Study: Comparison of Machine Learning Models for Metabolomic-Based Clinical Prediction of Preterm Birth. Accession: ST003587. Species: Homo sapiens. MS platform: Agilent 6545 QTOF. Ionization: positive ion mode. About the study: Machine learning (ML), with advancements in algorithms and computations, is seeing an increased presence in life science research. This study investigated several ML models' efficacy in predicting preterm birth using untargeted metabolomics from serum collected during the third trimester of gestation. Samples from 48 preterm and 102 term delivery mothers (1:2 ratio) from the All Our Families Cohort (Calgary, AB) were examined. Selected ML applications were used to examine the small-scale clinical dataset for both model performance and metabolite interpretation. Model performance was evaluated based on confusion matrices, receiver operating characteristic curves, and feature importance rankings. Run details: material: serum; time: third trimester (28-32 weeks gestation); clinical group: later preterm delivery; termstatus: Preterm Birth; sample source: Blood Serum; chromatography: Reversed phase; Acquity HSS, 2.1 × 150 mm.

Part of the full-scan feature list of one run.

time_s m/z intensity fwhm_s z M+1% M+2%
656 339.157 1.0e3 4 - - -
656 523.861 1.7e3 13 - - -
656 643.914 9.8e2 14 - - -
657 579.292 4.2e3 3 1 29 -
657 526.339 3.7e3 13 1 22 -
657 324.216 2.9e3 4 1 22 -
657 317.114 5.5e2 4 - - -
657 409.198 3.1e3 5 1 24 -
657 200.084 5.7e2 4 - - -
658 411.093 6.1e2 3 - - -
658 526.841 1.9e3 13 - - -
658 524.363 1.1e3 12 2 37 -
658 618.921 1.0e3 12 - - -
659 619.423 6.8e2 13 - - -
660 621.901 1.1e3 14 2 48 -
660 253.143 1.1e3 4 - - -
661 354.263 1.8e3 3 1 20 -
661 621.399 1.8e3 13 1 29 -
662 333.196 6.3e2 3 - - -
662 795.542 1.2e3 11 1 41 -
662 355.245 8.6e2 5 - - -
663 340.393 5.7e2 27 - - -
663 409.266 1.7e3 10 2 42 -
664 504.326 3.4e3 13 - - -
664 605.421 8.0e2 9 - - -
665 501.848 1.8e3 12 2 50 -
665 600.389 5.2e2 14 - - -
666 504.828 1.9e3 12 2 33 -
666 599.386 1.9e3 12 2 57 -
667 596.908 1.2e3 11 - - -
667 347.254 5.1e2 13 - - -
667 283.224 4.2e3 5 1 12 -
668 186.583 6.4e2 3 - - -
668 694.446 5.3e2 15 - - -
669 597.410 7.3e2 11 2 47 -
671 751.516 1.0e3 10 - - -
672 361.176 2.4e3 5 1 22 -
672 480.337 7.4e2 13 - - -
672 483.317 5.3e2 11 - - -
673 482.314 3.0e3 11 2 47 -
673 352.245 7.0e2 3 - - -
673 479.835 1.3e3 13 - - -
674 574.895 1.2e3 12 1 28 -
674 577.875 1.1e3 13 - - -
675 366.207 1.1e3 3 - - -
675 575.397 8.1e2 12 2 41 -
676 577.373 1.8e3 13 - - -
676 349.177 1.2e3 3 1 25 -
677 391.186 9.9e2 5 - - -
678 385.167 9.6e2 5 - - -
679 439.188 1.4e3 4 1 30 36
679 507.328 6.2e2 6 - - -
679 211.112 8.5e2 4 - - -
679 672.433 6.6e2 15 - - -
679 509.307 1.7e3 3 1 22 -
680 463.301 6.9e2 4 - - -
680 375.249 7.5e2 7 - - -
681 361.176 1.8e3 8 - - -
681 419.276 6.5e2 5 - - -
681 467.809 6.0e2 9 - - -
681 650.421 8.7e2 11 - - -
682 460.300 2.1e3 11 - - -
682 467.307 1.1e3 9 - - -
683 457.822 9.7e2 11 2 44 -
683 553.384 8.0e2 10 - - -
683 555.360 1.9e3 12 - - -
683 707.489 6.4e2 10 - - -
683 693.474 7.1e2 5 1 43 -
684 552.882 1.2e3 12 - - -
684 460.801 8.4e2 11 - - -
684 650.921 6.3e2 11 - - -
685 555.862 1.1e3 12 2 35 -
686 530.869 7.1e2 15 - - -
686 649.448 1.2e3 6 - - -
686 600.467 7.8e2 6 - - -
686 644.493 6.0e2 6 - - -
687 533.848 7.4e2 5 - - -
688 479.260 7.3e2 3 - - -
688 327.229 3.0e3 4 1 17 -
688 561.396 2.2e3 5 - - -
688 605.422 1.6e3 6 1 34 -
688 184.986 1.3e3 8 - - -
688 313.213 1.2e3 6 - - -
688 143.959 9.5e2 8 - - -
689 321.239 1.7e3 3 1 23 -
689 98.961 6.5e2 9 - - -
690 325.213 1.6e3 4 - - -
690 556.441 8.9e2 6 - - -
690 562.399 5.3e2 6 - - -
690 517.370 1.7e3 6 - - -
691 303.230 9.3e2 5 - - -
691 512.414 8.6e2 6 - - -
691 625.929 5.9e2 13 - - -
691 531.370 5.3e2 15 - - -
692 233.190 1.9e3 3 - - -
693 533.347 1.3e3 15 - - -
693 628.407 7.2e2 15 - - -
693 468.388 5.4e2 6 - - -
693 473.343 1.4e3 6 1 31 -
694 385.292 5.3e2 6 - - -
694 438.287 6.9e2 8 - - -
695 429.317 1.2e3 6 - - -
696 603.916 5.2e2 14 2 82 -
696 511.334 1.3e3 12 1 27 -
696 606.394 8.5e2 12 2 70 -
697 511.835 7.6e2 11 - - -
697 512.502 1.5e3 6 1 35 -
698 508.856 7.1e2 12 2 62 -
702 311.218 6.0e2 4 - - -
704 584.882 5.7e2 11 - - -
705 385.292 5.4e2 4 - - -
705 297.240 3.9e3 4 1 16 -
706 341.265 1.1e3 4 - - -
706 584.381 8.1e2 10 - - -
706 581.903 6.3e2 10 2 56 -
706 332.279 5.4e2 5 - - -
707 309.203 4.1e3 4 1 16 -
707 199.170 7.0e2 3 - - -
707 111.116 6.5e2 3 - - -
707 489.321 9.9e2 11 2 44 -
709 486.843 6.3e2 14 - - -
709 496.830 5.6e2 10 - - -
710 305.245 5.5e2 8 - - -
710 303.231 6.0e2 4 - - -
711 105.953 8.4e2 31 - - -
712 496.329 9.8e2 10 - - -
714 562.368 6.9e2 13 2 63 -
714 559.890 5.5e2 13 - - -
715 335.150 9.4e2 4 - - -
716 473.286 5.8e2 3 - - -
716 467.307 5.6e2 12 - - -
718 355.281 9.8e2 19 - - -
718 466.533 9.0e2 6 - - -
719 663.463 7.6e2 7 - - -
720 311.255 1.6e3 9 1 24 -
720 564.606 7.2e2 17 - - -
721 619.438 1.2e3 6 1 41 -
721 327.229 1.5e3 4 1 18 -
721 489.353 1.3e3 3 - - -
721 614.482 7.4e2 8 - - -
722 509.380 1.9e3 3 1 29 -
722 511.336 6.0e2 2 - - -
722 305.246 5.7e2 6 - - -
722 460.362 1.3e3 4 1 26 -
722 531.364 7.2e2 2 - - -
722 432.330 5.8e2 3 - - -
722 459.268 2.9e3 3 1 27 -
722 540.534 2.5e3 5 1 28 -
722 226.951 2.2e3 3 - - -
722 90.976 1.2e3 3 - - -
722 326.162 9.6e2 4 - - -
722 491.368 5.3e2 3 - - -
722 421.110 5.2e2 3 - - -
723 575.412 1.5e3 6 1 31 -
723 158.963 1.1e3 4 - - -
723 570.456 9.8e2 7 1 32 -
723 533.380 7.3e2 4 - - -
723 487.338 5.6e2 3 - - -
723 107.966 5.3e2 14 - - -
723 461.322 5.1e2 4 - - -
723 140.068 7.0e2 7 - - -
723 313.213 6.3e2 4 - - -
723 537.339 5.4e2 4 - - -
724 507.292 5.3e2 5 - - -
724 531.384 1.5e3 7 - - -
724 485.111 1.3e3 3 1 36 25
724 526.430 8.7e2 6 - - -
725 532.388 5.1e2 6 - - -
726 482.403 5.6e2 7 - - -
727 487.359 1.5e3 7 1 23 -
727 443.333 1.5e3 6 1 24 -
727 121.966 7.9e2 26 - - -
729 103.955 2.1e3 57 - - -
729 399.307 7.0e2 7 - - -
730 146.980 4.1e3 58 - - -
730 124.087 1.1e3 27 - - -
731 123.091 1.5e3 90 - - -
732 134.118 1.1e3 56 - - -
732 100.112 1.0e3 139 - - -
732 385.166 2.4e3 3 1 21 34
732 373.210 2.1e3 5 - - -
732 329.247 1.4e3 3 1 23 -
732 441.201 9.2e2 6 - - -
733 118.122 3.6e3 54 - - -
733 333.276 1.0e3 6 - - -
734 336.250 7.8e2 3 - - -
734 111.020 5.2e2 144 - - -
734 494.565 4.1e3 6 - - -
735 311.150 1.0e3 6 - - -
735 352.177 2.0e3 6 - - -
735 495.568 1.2e3 7 - - -
736 354.173 8.3e2 5 1 30 -
738 522.872 5.2e2 9 - - -
738 525.349 6.3e2 10 2 82 -
740 520.580 5.7e2 11 - - -
741 305.246 2.6e3 4 1 22 -
741 349.210 1.4e3 4 - - -
742 417.198 8.7e2 3 - - -
742 513.353 6.8e2 4 - - -
742 429.153 6.7e2 5 - - -
